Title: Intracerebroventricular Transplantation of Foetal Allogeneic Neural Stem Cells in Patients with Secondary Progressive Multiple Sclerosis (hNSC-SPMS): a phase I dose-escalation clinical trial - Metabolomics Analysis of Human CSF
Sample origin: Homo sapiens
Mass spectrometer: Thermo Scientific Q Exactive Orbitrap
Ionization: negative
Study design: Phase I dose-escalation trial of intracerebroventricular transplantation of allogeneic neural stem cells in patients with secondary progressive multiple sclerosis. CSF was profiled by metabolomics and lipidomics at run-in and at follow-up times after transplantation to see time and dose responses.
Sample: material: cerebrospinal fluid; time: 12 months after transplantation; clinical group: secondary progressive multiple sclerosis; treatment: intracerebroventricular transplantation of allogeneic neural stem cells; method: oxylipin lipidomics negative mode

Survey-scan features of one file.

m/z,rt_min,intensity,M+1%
689.0303,5.40,3.2e4,57
582.0505,5.40,3.1e4,-
703.1077,5.40,2.3e4,-
453.1625,5.40,2.2e4,-
339.2329,5.41,1.3e5,21
703.0245,5.41,4.1e4,35
489.2776,5.41,3.8e4,-
497.0929,5.41,1.3e5,43
659.0820,5.41,2.6e4,55
439.2831,5.42,5.0e4,28
204.9400,5.42,2.2e4,-
433.0113,5.43,1.6e5,34
271.2280,5.43,1.4e5,22
649.0890,5.43,1.3e5,50
451.0228,5.43,1.0e5,34
569.0675,5.43,3.3e4,-
591.0498,5.44,4.2e4,51
595.1017,5.45,2.1e5,50
493.0697,5.45,9.6e4,36
505.0510,5.45,4.5e4,53
573.0901,5.45,3.5e4,44
369.3011,5.45,2.8e4,-
659.4017,5.46,4.3e4,32
537.1141,5.46,3.3e4,54
541.1426,5.46,2.2e4,-
227.2013,5.46,1.3e5,15
295.1892,5.46,6.8e4,-
559.0568,5.46,3.9e4,-
558.0599,5.46,3.0e4,-
654.4593,5.46,2.4e4,-
653.0861,5.47,2.5e4,-
739.0879,5.48,1.4e5,68
734.0957,5.48,9.0e4,57
755.1332,5.48,3.3e4,58
785.0920,5.48,2.3e4,-
581.0492,5.48,3.2e5,50
490.9962,5.48,1.7e5,41
717.1057,5.48,1.2e5,63
649.0352,5.48,9.5e4,50
761.1320,5.48,5.4e4,55
137.0709,5.48,4.7e4,-
233.0280,5.48,3.8e4,-
307.0471,5.48,3.6e4,-
641.1076,5.48,3.5e4,48
721.1291,5.49,1.9e5,63
159.0085,5.49,3.8e4,-
239.4452,5.49,3.3e4,-
775.1840,5.49,2.4e4,-
558.3335,5.49,1.0e5,29
222.6834,5.49,2.4e4,-
704.3376,5.49,2.4e4,-
636.3499,5.50,1.3e5,28
508.3406,5.50,9.3e4,26
612.3887,5.50,3.7e4,-
685.4176,5.50,2.8e4,-
433.3324,5.50,2.4e4,-
626.3211,5.50,2.3e4,-
395.2203,5.51,5.5e4,-
691.4278,5.51,5.5e4,32
598.0805,5.51,2.4e4,-
659.0271,5.51,1.1e5,58
357.0141,5.51,1.1e5,29
731.0670,5.51,7.7e4,71
557.4789,5.51,2.7e4,-
112.9843,5.52,3.2e5,-
585.5105,5.52,7.5e4,42
299.2591,5.52,6.0e4,-
643.0862,5.52,5.3e4,62
474.1921,5.52,5.1e4,24
351.2519,5.52,4.9e4,-
613.5419,5.52,4.5e4,44
284.2676,5.52,4.1e4,-
192.9280,5.52,2.9e4,-
473.1601,5.52,2.2e4,-
116.9196,5.53,2.5e4,-
297.2437,5.53,1.4e5,21
655.0686,5.53,3.9e4,-
656.0696,5.53,3.0e4,-
613.0761,5.54,2.8e5,55
649.0541,5.54,6.8e4,-
583.0281,5.54,2.5e4,-
301.0232,5.54,3.4e5,-
282.9950,5.54,1.1e5,-
321.2047,5.54,6.6e4,-
651.0514,5.54,5.1e4,-
343.0527,5.54,3.2e4,-
659.0819,5.54,3.2e4,65
717.4438,5.54,3.0e4,47
302.0228,5.55,3.6e4,-
316.0576,5.56,2.4e4,-
557.0597,5.56,2.0e5,44
739.0877,5.56,1.7e5,70
721.1295,5.56,1.1e5,69
785.0933,5.56,1.1e5,59
387.0974,5.56,1.1e5,22
649.0349,5.56,6.6e4,66
755.1330,5.56,5.3e4,-
776.1484,5.56,4.5e4,76
641.1075,5.56,4.5e4,62
740.1217,5.56,3.5e4,-
741.1206,5.56,3.0e4,50
463.0955,5.56,2.8e4,-
757.1273,5.56,2.5e4,-
761.1329,5.57,3.4e5,57
490.9962,5.57,2.4e5,44
734.0964,5.57,1.5e5,58
446.0853,5.57,1.3e5,-
611.1152,5.57,8.8e4,42
759.1149,5.57,5.1e4,50
775.1472,5.57,4.8e4,-
163.0605,5.57,3.6e4,-
627.0557,5.57,3.6e4,61
748.1467,5.57,3.3e4,74
525.0785,5.57,3.1e4,-
145.0859,5.57,2.8e4,-
480.3097,5.57,7.4e4,-
457.3174,5.57,7.1e4,-
775.1841,5.57,5.7e4,67
654.0912,5.57,2.3e4,-
657.0471,5.58,7.9e4,62
463.2341,5.58,6.6e4,30
311.2019,5.58,3.0e4,-
729.0877,5.58,2.2e4,-
429.1954,5.59,8.4e4,32
470.1978,5.59,8.4e4,-
573.0905,5.59,7.7e4,37
585.5107,5.59,6.0e4,46
474.1921,5.59,5.4e4,-
242.1759,5.59,4.4e4,-
475.1600,5.59,4.3e4,-
241.1807,5.59,3.5e4,-
469.1607,5.59,3.2e4,-
377.0208,5.59,2.9e4,-
538.1855,5.59,2.7e4,-
493.0695,5.59,2.8e5,40
537.1141,5.59,2.2e5,45
375.0245,5.59,1.8e5,-
509.0102,5.59,8.2e4,50
171.1018,5.59,6.4e4,-
583.1192,5.59,5.4e4,38
627.1468,5.59,4.7e4,46
515.0517,5.59,3.9e4,-
668.5368,5.59,3.3e4,-
659.5471,5.59,3.1e4,-
418.9592,5.59,2.9e4,-
506.1506,5.59,2.7e4,-
645.0655,5.59,2.5e4,-
397.2363,5.59,2.4e4,-
285.2072,5.59,2.2e4,-
302.9850,5.60,5.3e4,-
451.0586,5.60,6.9e4,-
143.0451,5.60,6.2e4,-
191.0190,5.60,5.9e4,-
725.0879,5.60,4.0e4,-
107.0237,5.60,4.0e4,-
227.1650,5.60,3.8e4,-
100.9322,5.61,2.8e5,-
103.0386,5.61,8.7e4,-
240.0636,5.61,1.6e5,-
653.0891,5.61,1.3e5,-
139.0059,5.61,1.1e5,-
145.0495,5.61,7.4e4,-
112.9843,5.62,2.9e5,-
639.1273,5.62,2.1e5,-
120.8254,5.62,2.0e5,-
115.4046,5.62,1.9e5,-
256.2362,5.62,1.8e5,-
566.1639,5.62,1.7e5,-
537.4174,5.62,1.5e5,-
323.2206,5.62,1.2e5,-
269.2123,5.62,1.1e5,-
241.2171,5.62,9.2e4,-
340.2033,5.62,8.0e4,-
120.9595,5.62,7.4e4,-
281.0160,5.63,2.3e5,-
339.0018,5.63,2.2e5,-
537.1331,5.63,2.2e5,-
208.9756,5.63,2.2e5,-
507.9172,5.63,1.5e5,-
550.1311,5.63,1.5e5,-
355.0329,5.63,1.3e5,-
301.0054,5.63,1.2e5,-
120.9417,5.63,1.0e5,-
529.1038,5.63,2.3e5,-
431.1232,5.63,1.8e5,44
375.0595,5.63,6.5e4,-
633.0566,5.64,2.6e5,-
643.0857,5.64,1.9e5,-
635.0554,5.64,1.7e5,-
393.0705,5.64,1.3e5,-
326.1877,5.64,1.2e5,-
575.1082,5.64,1.0e5,-
565.1645,5.64,3.1e5,-
461.3952,5.64,1.4e5,-
134.8934,5.65,1.5e5,-
491.0905,5.65,1.2e5,-
549.1311,5.65,2.4e5,-
449.0445,5.65,1.6e5,-
195.0143,5.65,6.3e4,-
467.3744,5.66,8.2e4,-
579.1790,5.66,6.9e4,-
726.0876,5.67,1.7e5,-
279.2330,5.67,2.1e5,-
725.0864,5.67,2.1e5,-
727.0851,5.67,1.6e5,71
509.0102,5.68,1.1e5,-
315.0574,5.68,2.9e5,-
312.4987,5.68,2.7e5,-
164.8179,5.68,2.6e5,-
581.0505,5.68,2.1e5,43
301.0409,5.68,1.0e5,-
445.3328,5.68,9.0e4,-
243.0531,5.68,7.4e4,-
422.1907,5.68,7.2e4,-
239.4443,5.68,6.7e4,-
133.0678,5.68,6.5e4,-
432.0317,5.68,5.2e4,-
375.0248,5.68,4.2e4,-
313.6551,5.69,2.9e5,-
165.2602,5.69,2.6e5,-
300.0431,5.69,2.5e5,-
285.0649,5.69,1.9e5,-
167.0192,5.69,1.8e5,-
672.1478,5.69,1.8e5,68
136.0466,5.69,1.7e5,-
717.1061,5.69,1.5e5,58
211.0457,5.69,1.2e5,-
734.0958,5.69,9.3e4,-
223.3754,5.69,8.7e4,-
360.0847,5.69,8.3e4,-
150.9878,5.69,8.3e4,-
265.1477,5.69,7.7e4,-
490.9981,5.69,7.5e4,-
222.6799,5.69,6.6e4,-
238.6731,5.69,6.5e4,-
103.0387,5.69,6.2e4,-
379.2689,5.69,5.3e4,-
313.6617,5.69,1.9e5,-
241.0388,5.69,1.1e5,-
169.0337,5.69,1.1e5,-
210.0659,5.69,1.0e5,-
227.0219,5.69,6.8e4,-
283.2643,5.69,6.7e4,-
162.8926,5.69,3.2e4,-
299.2589,5.70,5.1e4,-
745.1179,5.71,1.0e5,72
157.0107,5.71,2.3e4,-
116.9272,5.72,1.6e5,-
523.0617,5.72,3.5e4,-
539.4322,5.72,3.3e4,-
475.1316,5.73,3.1e5,37
521.1372,5.73,1.6e5,40
785.0544,5.73,1.2e5,63
433.0292,5.73,2.6e4,-
613.0761,5.73,1.3e5,55
156.0656,5.73,2.2e4,-
659.0271,5.74,2.5e5,60
795.1479,5.74,2.4e5,66
669.1210,5.74,1.2e5,63
656.0699,5.74,3.5e4,-
643.0124,5.74,3.0e4,-
169.0972,5.74,2.7e4,-
111.0550,5.74,2.4e4,-
597.0808,5.75,1.3e5,50
641.0147,5.75,4.1e4,-
631.0784,5.75,2.7e4,-
491.3592,5.75,2.5e4,-
156.9800,5.76,2.4e4,-
701.1657,5.76,2.6e5,59
589.0701,5.76,1.3e5,43
699.1488,5.76,1.2e5,55
771.1160,5.76,1.1e5,65
477.3434,5.76,4.9e4,-
593.4794,5.76,4.1e4,-
274.9718,5.76,4.0e4,-
414.9975,5.76,2.8e4,-
423.0093,5.77,1.5e5,34
304.9644,5.77,1.2e5,-
347.0112,5.77,1.2e5,-
465.0563,5.77,1.2e5,36
538.0962,5.77,1.1e5,-
698.1461,5.77,9.0e4,-
710.1653,5.77,7.4e4,55
232.9243,5.77,3.4e4,-
350.9697,5.77,3.2e4,-
129.0446,5.77,2.5e4,-
433.0117,5.77,2.4e4,-
641.1071,5.77,3.1e5,59
696.1464,5.77,1.7e5,-
539.0929,5.77,1.2e5,50
697.1474,5.77,1.2e5,-
695.1661,5.77,1.0e5,-
522.3254,5.77,9.6e4,-
681.1513,5.77,7.5e4,59
519.8351,5.77,5.8e4,-
523.3281,5.77,5.5e4,55
680.1546,5.77,4.8e4,-
305.9636,5.77,4.1e4,-
301.0055,5.77,3.7e4,-
343.0528,5.77,3.6e4,-
715.1819,5.77,3.6e4,-
625.1669,5.77,2.4e4,-
202.0616,5.77,2.3e4,-
240.0637,5.78,2.2e5,-
571.1116,5.78,8.9e4,44
137.0264,5.78,7.2e4,-
389.0584,5.78,6.2e4,-
415.0922,5.78,4.6e4,-
126.0184,5.78,2.9e4,-
299.0510,5.78,2.6e4,-
713.0560,5.78,2.3e4,-
165.2607,5.78,1.4e5,-
746.1689,5.78,5.8e4,66
773.2055,5.78,5.6e4,-
774.2051,5.78,4.6e4,58
393.0169,5.78,3.9e4,-
239.4450,5.78,3.3e4,-
169.0337,5.78,3.1e4,-
150.9878,5.78,2.9e4,-
164.8179,5.79,1.3e5,-
210.0658,5.79,7.9e4,-
323.2206,5.79,5.1e4,-
222.6791,5.79,3.8e4,-
238.6726,5.79,3.2e4,-
574.1098,5.79,2.3e4,-
600.0607,5.79,2.2e4,-
581.0490,5.80,3.4e5,58
490.9971,5.80,1.7e5,37
734.0960,5.80,1.6e5,59
643.1052,5.80,1.2e5,50
757.1152,5.80,4.9e4,-
756.1167,5.80,4.5e4,-
761.1307,5.80,4.1e4,-
100.9979,5.80,2.3e4,-
403.3065,5.80,1.9e5,27
613.5430,5.80,7.6e4,-
677.0942,5.80,5.1e4,-
182.0927,5.80,2.7e4,-
447.0642,5.81,1.0e5,44
357.0139,5.81,9.1e4,31
595.4944,5.81,8.8e4,44
639.5573,5.81,7.8e4,55
283.2643,5.81,1.1e5,-
685.1519,5.82,1.7e5,58
667.1416,5.82,1.5e5,66
793.1688,5.82,1.9e5,69
761.1503,5.82,1.4e5,-
721.1257,5.82,8.9e4,70
732.1215,5.82,4.7e4,-
565.1091,5.82,4.5e4,-
206.9965,5.82,2.9e4,-
715.1258,5.83,1.7e5,62
797.1271,5.83,1.6e5,78
579.0699,5.83,1.5e5,56
762.1511,5.83,1.2e5,75
283.0859,5.83,6.4e4,-
657.1588,5.83,2.1e5,34
625.1487,5.83,2.1e5,55
655.0670,5.83,8.3e4,67
581.1049,5.83,4.8e4,-
565.0167,5.83,3.8e4,-
582.1050,5.83,3.2e4,-
540.0937,5.83,2.5e4,-
566.0171,5.84,2.5e4,-
717.1293,5.85,2.7e4,-
699.0948,5.85,2.3e4,-
713.0546,5.86,4.3e4,-
641.0158,5.86,3.2e4,-
223.3756,5.86,3.9e4,-
222.6793,5.87,3.9e4,-
235.1198,5.87,2.2e4,-
779.1162,5.88,1.7e5,73
659.1582,5.88,3.4e4,-
465.3043,5.88,3.0e4,-
283.2643,5.88,1.2e5,-
773.2063,5.89,7.2e4,64
435.0823,5.89,3.4e4,-
653.0864,5.89,3.0e5,60
719.1496,5.89,1.9e5,67
752.1947,5.89,1.1e5,61
766.2093,5.89,4.9e4,-
767.2093,5.89,4.4e4,-
755.1935,5.89,3.5e4,-
769.1886,5.89,3.0e4,-
225.0777,5.89,2.2e4,-
567.0885,5.90,2.8e5,56
563.1293,5.90,7.2e4,47
196.0721,5.90,2.2e4,-
713.1467,5.90,3.1e4,-
667.1417,5.91,1.2e5,60
768.1897,5.91,3.1e4,-
727.1091,5.92,4.6e4,65
179.0454,5.92,2.9e4,-
449.3126,5.93,5.8e4,-
767.5322,5.95,3.3e4,-
491.3594,5.96,7.6e4,30
741.5166,5.96,3.2e4,-
228.1139,5.96,2.4e4,-
563.4682,5.96,2.8e4,-
238.1195,5.97,2.4e4,-
